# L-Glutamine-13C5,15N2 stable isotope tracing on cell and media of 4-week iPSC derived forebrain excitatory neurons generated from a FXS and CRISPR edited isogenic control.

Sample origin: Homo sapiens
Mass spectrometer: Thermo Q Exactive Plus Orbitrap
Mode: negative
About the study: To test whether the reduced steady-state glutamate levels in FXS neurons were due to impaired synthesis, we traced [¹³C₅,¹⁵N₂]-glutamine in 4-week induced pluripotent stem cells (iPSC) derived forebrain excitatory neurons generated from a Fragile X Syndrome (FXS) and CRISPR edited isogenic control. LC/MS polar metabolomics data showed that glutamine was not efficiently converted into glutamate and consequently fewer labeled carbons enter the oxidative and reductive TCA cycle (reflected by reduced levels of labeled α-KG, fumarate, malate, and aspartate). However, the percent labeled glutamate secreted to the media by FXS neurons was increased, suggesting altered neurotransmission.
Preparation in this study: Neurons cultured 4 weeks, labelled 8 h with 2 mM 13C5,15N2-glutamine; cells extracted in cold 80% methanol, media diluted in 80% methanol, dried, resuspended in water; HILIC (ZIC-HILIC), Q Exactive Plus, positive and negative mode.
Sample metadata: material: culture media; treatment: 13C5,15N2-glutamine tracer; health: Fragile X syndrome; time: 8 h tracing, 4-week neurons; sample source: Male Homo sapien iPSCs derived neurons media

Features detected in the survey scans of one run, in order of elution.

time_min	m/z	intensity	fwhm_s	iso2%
5.14	109.003	2.6e5	19	-
5.14	84.019	2.0e5	26	-
5.14	180.041	1.9e5	10	-
5.14	168.041	1.7e5	11	-
5.14	99.055	1.7e5	27	-
5.14	72.008	1.7e5	66	-
5.14	588.127	1.6e5	7	-
5.14	139.014	1.6e5	24	-
5.14	220.084	1.5e5	7	-
5.14	93.027	1.5e5	26	-
5.14	216.052	1.5e5	11	-
5.14	186.067	1.5e5	16	-
5.14	126.066	1.4e5	7	-
5.14	85.039	1.2e5	9	-
5.14	194.057	1.2e5	23	-
5.14	189.089	1.2e5	17	-
5.14	199.081	1.2e5	10	-
5.14	147.075	1.2e5	10	-
5.14	214.109	1.2e5	11	-
5.16	146.965	7.5e5	9	-
5.16	174.041	1.8e5	27	-
5.16	164.057	1.7e5	27	-
5.19	322.069	5.8e5	7	3
5.19	103.039	2.1e5	49	-
5.19	566.145	1.8e5	10	-
5.21	209.949	5.9e5	9	-
5.21	411.057	2.0e5	10	-
5.23	230.068	2.2e5	4	-
5.23	220.084	1.6e5	4	-
5.23	208.062	1.5e5	11	-
5.26	117.020	4.7e5	6	-
5.26	154.061	3.3e5	28	-
5.26	106.044	1.5e5	9	-
5.26	204.052	1.2e5	6	-
5.28	110.071	2.7e5	23	-
5.30	212.075	1.2e5	17	-
5.33	134.048	8.6e5	7	-
5.35	237.207	2.3e5	6	-
5.35	170.072	1.2e5	17	-
5.35	83.012	1.2e5	16	-
5.37	225.089	6.2e5	6	-
5.37	236.973	3.8e5	6	-
5.37	185.154	1.3e5	7	-
5.37	248.079	1.3e5	10	-
5.37	250.085	1.2e5	5	-
5.37	213.186	1.2e5	10	-
5.40	237.118	5.0e5	4	-
5.45	228.089	7.5e5	3	-
5.45	115.029	4.7e5	6	-
5.45	226.073	3.8e5	4	-
5.45	237.064	3.6e5	10	-
5.45	254.105	2.4e5	6	-
5.45	294.111	2.2e5	6	-
5.45	282.111	2.1e5	6	-
5.45	231.100	1.9e5	7	-
5.45	276.101	1.8e5	4	-
5.45	308.127	1.8e5	6	-
5.45	280.096	1.7e5	8	-
5.45	256.084	1.6e5	4	-
5.45	239.068	1.5e5	7	-
5.45	236.094	1.4e5	6	-
5.45	265.121	1.3e5	4	-
5.45	256.120	1.2e5	10	-
5.45	241.121	1.2e5	13	-
5.47	240.084	1.3e5	16	-
5.49	117.019	8.3e5	7	-
5.49	237.068	6.4e5	4	-
5.49	237.111	5.7e5	13	-
5.49	253.086	4.9e5	6	-
5.49	236.976	4.8e5	6	-
5.49	237.212	4.5e5	10	-
5.49	269.081	2.7e5	13	-
5.49	109.003	2.3e5	6	-
5.49	128.932	1.9e5	37	-
5.49	119.034	1.7e5	11	-
5.49	713.291	1.5e5	6	-
5.49	273.111	1.4e5	7	-
5.49	71.012	1.3e5	40	-
5.49	126.055	1.3e5	43	-
5.50	237.115	4.4e5	18	-
5.50	240.099	2.9e5	19	-
5.52	76.003	5.6e5	8	-
5.52	79.953	3.5e5	14	-
5.52	299.092	3.1e5	23	-
5.52	94.040	2.9e5	11	-
5.52	100.003	2.1e5	6	-
5.52	72.992	1.7e5	6	-
5.52	133.065	1.2e5	17	-
5.52	169.097	1.2e5	6	-
5.52	275.048	1.4e5	25	-
5.54	137.103	4.9e5	35	-
5.54	513.147	1.6e5	40	-
5.57	237.072	4.4e5	18	-
5.59	225.089	7.9e5	3	-
5.59	80.964	6.7e5	6	-
5.59	237.118	5.8e5	4	-
5.59	131.083	5.4e5	13	-
5.59	251.071	4.1e5	6	-
5.59	269.116	3.0e5	17	-
5.59	218.068	2.6e5	8	-
5.59	217.073	2.4e5	8	-
5.59	193.065	2.4e5	17	-
5.59	246.099	2.3e5	4	-
5.59	149.071	2.2e5	6	-
5.59	164.057	2.0e5	8	-
5.59	188.082	1.9e5	6	-
5.59	163.050	1.5e5	6	-
5.59	129.038	1.5e5	11	-
5.59	241.092	1.4e5	6	-
5.59	473.175	1.4e5	13	-
5.59	215.104	1.4e5	8	-
5.59	212.075	1.3e5	10	-
5.59	256.084	1.2e5	6	-
5.59	97.044	1.2e5	10	-
5.59	237.129	2.4e5	16	-
5.61	148.043	8.2e5	7	-
5.61	117.020	6.5e5	6	-
5.61	115.029	4.0e5	7	-
5.61	172.051	3.1e5	6	-
5.61	232.084	2.9e5	7	-
5.61	93.044	2.3e5	13	-
5.61	448.180	1.8e5	42	-
5.61	192.077	1.7e5	8	-
5.61	189.089	1.7e5	8	-
5.61	145.059	1.5e5	6	-
5.61	148.070	1.3e5	6	-
5.61	180.041	1.3e5	6	-
5.61	146.024	1.2e5	10	-
5.61	103.029	1.2e5	8	-
5.66	237.141	1.2e5	3	-
5.68	143.070	1.6e5	29	-
5.68	85.003	1.4e5	6	-
5.70	121.028	5.4e5	23	-
5.70	96.976	1.8e5	90	-
5.70	204.085	1.8e5	7	-
5.70	128.071	1.3e5	23	-
5.70	335.068	1.2e5	13	-
5.73	154.057	1.8e5	11	-
5.73	516.224	1.2e5	12	-
5.75	265.050	2.2e5	16	-
5.75	458.201	1.3e5	13	-
5.78	150.043	1.8e5	11	-
5.78	429.119	1.6e5	10	-
5.82	182.056	2.7e5	6	-
5.82	84.019	2.6e5	10	-
5.82	168.077	1.9e5	9	-
5.82	163.050	1.8e5	10	-
5.82	163.069	1.6e5	9	-
5.82	201.041	1.6e5	9	-
5.82	209.067	1.5e5	6	-
5.82	139.061	1.5e5	10	-
5.82	139.014	1.5e5	6	-
5.82	129.031	1.5e5	7	-
5.82	132.032	1.4e5	9	-
5.82	145.059	1.3e5	7	-
5.82	134.059	1.2e5	7	-
5.85	146.045	1.0e6	14	-
5.85	80.964	9.4e5	80	-
5.85	176.002	7.3e5	16	-
5.85	489.035	1.7e5	10	14
5.87	119.034	7.0e5	17	-
5.87	124.990	6.1e5	16	-
5.87	106.980	3.8e5	34	-
5.87	299.066	1.8e5	13	-
5.87	102.055	1.7e5	232	-
5.87	322.070	1.4e5	10	-
5.89	292.132	1.3e5	34	-
5.92	416.098	4.3e5	28	-
5.94	196.072	1.9e5	7	-
5.97	74.023	1.0e6	78	-
5.97	203.093	9.5e5	57	-
5.97	135.067	9.1e5	47	-
5.97	76.987	9.0e5	7	-
5.97	164.082	8.9e5	49	-
5.97	169.051	8.2e5	50	-
5.97	243.100	7.3e5	26	-
5.97	110.024	7.2e5	56	-
5.97	199.073	6.7e5	46	-
5.97	185.046	6.0e5	42	-
5.97	188.094	5.4e5	59	-
5.97	97.003	5.4e5	24	-
5.97	251.105	4.9e5	26	-
5.97	93.045	4.8e5	33	-
5.97	187.073	3.9e5	42	-
5.97	116.034	3.8e5	39	-
5.97	264.101	3.7e5	33	-
5.97	124.014	3.6e5	10	-
5.97	84.019	3.5e5	7	-
5.97	195.067	3.5e5	24	-
5.97	141.020	3.3e5	34	-
5.97	197.058	3.2e5	31	-
5.97	259.095	3.0e5	20	-
5.97	180.041	3.0e5	56	-
5.97	192.088	2.9e5	24	-
5.97	170.072	2.7e5	57	-
5.97	85.003	2.5e5	6	-
5.97	126.066	2.2e5	9	-
5.97	72.008	2.1e5	64	-
5.97	163.025	2.0e5	16	-
5.97	244.120	2.0e5	42	-
